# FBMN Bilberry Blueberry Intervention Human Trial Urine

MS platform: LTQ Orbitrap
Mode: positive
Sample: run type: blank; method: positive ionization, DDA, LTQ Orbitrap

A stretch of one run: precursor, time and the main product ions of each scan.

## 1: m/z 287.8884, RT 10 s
70.921;124
92.860;81
92.879;68
173.085;81
177.067;372
178.070;152
191.772;78
246.861;999
262.776;113
264.872;280

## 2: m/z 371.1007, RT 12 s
143.026;113
262.790;112
307.663;81
319.691;73
319.809;62
341.308;330
341.416;61
343.238;83
348.941;73
355.069;999

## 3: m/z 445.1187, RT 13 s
143.023;138
168.179;78
170.987;64
262.778;126
319.825;85
320.028;74
341.291;455
341.395;94
343.219;118
429.087;999

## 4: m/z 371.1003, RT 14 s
143.021;148
190.007;67
262.777;99
319.756;92
341.149;65
341.172;78
341.278;201
341.309;290
343.219;118
355.069;999

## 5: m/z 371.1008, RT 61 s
143.031;156
193.088;138
193.135;110
193.161;197
193.194;99
193.211;117
262.766;126
341.352;469
343.201;115
355.068;999

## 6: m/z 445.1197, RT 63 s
143.032;173
193.082;128
193.103;144
193.140;180
193.218;171
262.777;127
341.018;136
341.334;545
343.213;127
429.088;999

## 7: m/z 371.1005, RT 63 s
143.032;122
193.086;136
193.125;109
193.161;163
193.206;147
262.780;155
329.832;181
341.325;413
343.225;133
355.069;999

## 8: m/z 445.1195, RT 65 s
143.037;106
191.772;125
193.077;123
193.099;96
193.151;124
193.182;107
193.242;140
341.323;410
343.217;145
429.087;999

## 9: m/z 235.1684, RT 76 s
54.080;156
54.083;190
113.963;213
179.106;319
192.989;139
193.005;147
193.127;159
193.203;195
193.922;999
211.930;236

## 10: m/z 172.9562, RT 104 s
54.064;43
54.073;99
54.076;127
54.080;46
54.082;41
54.085;70
129.165;44
129.174;41
131.929;999
149.940;45

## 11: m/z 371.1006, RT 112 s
129.170;89
143.030;126
192.895;78
193.007;84
193.035;106
193.120;88
262.774;86
341.347;296
343.219;85
355.069;999

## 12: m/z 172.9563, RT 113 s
54.055;109
54.058;187
54.060;147
54.068;219
54.070;165
54.075;175
54.078;237
54.080;135
54.085;174
131.929;999

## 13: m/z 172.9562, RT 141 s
54.044;81
54.052;101
54.055;187
54.058;112
54.067;265
54.074;143
54.078;133
54.082;205
129.152;95
131.929;999

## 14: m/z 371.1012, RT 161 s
129.106;81
129.130;79
143.016;91
192.846;87
192.887;93
192.934;77
262.770;78
341.336;320
341.378;82
355.069;999

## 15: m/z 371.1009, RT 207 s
129.037;107
129.060;71
143.021;117
192.945;113
193.023;72
262.778;83
318.739;78
341.344;311
343.215;93
355.069;999

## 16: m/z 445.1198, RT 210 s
129.035;120
143.021;100
192.814;116
192.946;109
193.025;95
262.777;112
318.743;101
341.329;361
343.215;113
429.088;999

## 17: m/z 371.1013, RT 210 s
129.057;95
129.123;91
143.019;113
192.786;110
192.865;127
192.971;97
262.779;90
341.326;288
343.221;114
355.069;999

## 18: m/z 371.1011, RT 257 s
129.090;123
143.022;118
192.792;132
192.836;139
192.884;133
192.912;112
192.965;115
341.396;429
343.222;148
355.069;999

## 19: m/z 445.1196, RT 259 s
129.045;138
129.079;129
143.031;171
192.868;142
192.947;139
262.775;130
341.342;240
341.382;400
343.217;138
429.088;999

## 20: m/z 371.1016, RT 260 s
129.016;139
143.028;173
192.784;157
192.871;136
192.952;125
262.766;129
341.356;255
341.397;401
343.202;147
355.069;999

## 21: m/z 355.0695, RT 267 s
129.025;185
129.066;199
129.099;169
143.016;217
192.773;173
262.778;179
266.999;371
285.009;999
341.371;521
343.214;167

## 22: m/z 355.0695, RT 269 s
129.019;179
129.060;146
192.844;146
192.892;150
262.785;149
267.000;340
268.978;188
285.010;999
341.355;448
343.230;169

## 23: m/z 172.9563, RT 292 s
54.020;77
54.023;77
54.032;87
54.034;96
54.048;102
54.055;109
54.069;58
54.081;82
131.929;999
149.940;68

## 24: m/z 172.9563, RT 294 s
54.027;171
54.029;165
54.038;144
54.041;164
54.046;169
54.058;123
54.070;164
54.077;145
54.080;131
131.929;999

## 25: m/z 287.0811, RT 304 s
129.079;90
129.119;73
143.027;74
177.067;999
192.774;80
192.809;77
192.857;65
192.925;75
193.001;66
262.786;69

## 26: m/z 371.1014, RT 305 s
129.116;184
143.023;162
192.799;141
192.831;160
192.920;140
262.787;161
341.352;218
341.393;459
343.234;165
355.070;999

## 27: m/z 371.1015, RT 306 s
143.038;168
191.773;145
192.808;164
192.889;150
192.924;159
192.968;154
307.687;139
341.403;500
343.221;155
355.070;999

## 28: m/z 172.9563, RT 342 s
54.011;123
54.018;106
54.022;109
54.024;156
54.026;119
54.028;180
54.035;169
54.047;150
54.051;111
131.930;999

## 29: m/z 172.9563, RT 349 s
54.024;106
54.028;155
54.035;148
54.040;258
54.049;174
54.052;106
54.054;116
54.058;152
54.062;134
131.929;999

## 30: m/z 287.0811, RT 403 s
129.066;55
129.090;83
129.143;64
143.020;84
177.067;999
192.828;76
192.883;53
192.902;46
192.924;47
192.945;59

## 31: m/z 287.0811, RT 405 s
129.080;68
129.158;83
143.022;84
177.067;999
192.798;76
192.848;75
192.922;84
192.948;63
193.050;61
262.778;94

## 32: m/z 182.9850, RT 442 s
54.041;100
54.049;101
54.052;150
54.063;87
54.067;160
54.071;88
54.075;83
54.084;90
97.968;94
141.958;999

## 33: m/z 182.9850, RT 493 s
54.020;85
54.023;86
54.030;114
54.037;152
54.045;104
54.048;139
54.054;88
54.068;91
97.968;90
141.958;999

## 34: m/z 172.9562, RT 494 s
54.025;135
54.036;202
54.042;95
54.045;132
54.050;86
54.061;86
54.063;107
54.073;68
54.077;69
131.929;999

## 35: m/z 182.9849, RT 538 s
54.034;82
54.039;85
54.043;98
54.047;89
54.053;83
54.057;104
54.061;97
54.063;131
97.968;102
141.958;999

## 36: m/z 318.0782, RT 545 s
129.097;84
143.019;105
192.819;111
192.879;94
192.898;90
192.939;94
193.016;95
262.776;94
277.051;251
295.062;999

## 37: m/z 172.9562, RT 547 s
54.028;69
54.030;77
54.037;72
54.041;110
54.047;76
54.051;117
54.064;92
54.067;65
54.085;67
131.929;999

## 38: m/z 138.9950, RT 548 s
54.027;275
54.029;290
54.038;313
54.040;261
54.045;245
54.055;382
54.058;276
54.077;225
97.968;920
113.963;999

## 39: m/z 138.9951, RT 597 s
54.010;451
54.022;549
54.027;348
54.031;497
54.037;258
54.041;267
54.053;340
54.065;301
97.968;999
113.963;876

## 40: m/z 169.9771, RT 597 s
54.011;362
54.022;549
54.024;273
54.027;318
54.031;346
54.034;273
54.047;296
54.050;402
111.984;645
128.950;999

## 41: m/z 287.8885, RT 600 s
129.041;116
129.052;95
143.033;111
177.067;262
192.829;99
192.879;90
192.955;102
246.862;999
262.763;110
264.871;285

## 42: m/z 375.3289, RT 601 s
129.006;101
129.030;111
143.020;93
192.791;100
192.812;90
192.855;100
211.205;217
262.762;114
313.237;999
343.200;127

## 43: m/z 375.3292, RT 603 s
129.038;140
129.078;130
143.018;121
192.887;106
192.907;105
192.940;100
211.205;216
262.770;119
313.237;999
343.207;100

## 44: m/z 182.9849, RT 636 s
54.025;198
54.027;192
54.035;255
54.038;171
54.042;187
54.047;256
54.051;181
54.055;175
54.059;180
141.958;999

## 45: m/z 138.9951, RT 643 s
54.022;226
54.025;368
54.037;454
54.042;450
54.048;266
54.056;275
54.060;338
54.080;258
97.968;999
113.963;945

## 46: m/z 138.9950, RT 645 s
54.034;383
54.042;335
54.046;677
54.052;365
54.056;285
54.060;514
54.064;324
54.083;369
97.968;871
113.963;999

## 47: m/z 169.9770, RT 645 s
54.022;302
54.025;224
54.030;243
54.034;256
54.044;262
54.047;278
54.052;210
54.054;367
111.984;646
128.950;999

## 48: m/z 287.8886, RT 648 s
129.080;120
129.110;104
143.023;157
177.067;242
192.789;118
192.865;131
192.920;89
192.999;119
246.862;999
264.872;283

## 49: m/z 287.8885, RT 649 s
129.063;126
129.095;119
143.019;121
177.067;416
192.839;153
192.901;161
192.976;135
246.862;999
262.753;121
264.872;346

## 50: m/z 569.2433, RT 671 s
192.818;95
192.862;110
192.903;118
192.927;91
192.991;100
262.766;127
343.204;113
467.139;280
474.943;107
489.286;999

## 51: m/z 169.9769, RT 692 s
54.013;384
54.016;332
54.022;445
54.024;410
54.031;326
54.039;531
54.044;374
54.073;329
111.984;735
128.950;999

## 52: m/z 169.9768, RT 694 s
54.001;350
54.011;333
54.013;499
54.024;318
54.028;405
54.033;440
54.051;347
54.063;347
111.984;781
128.950;999
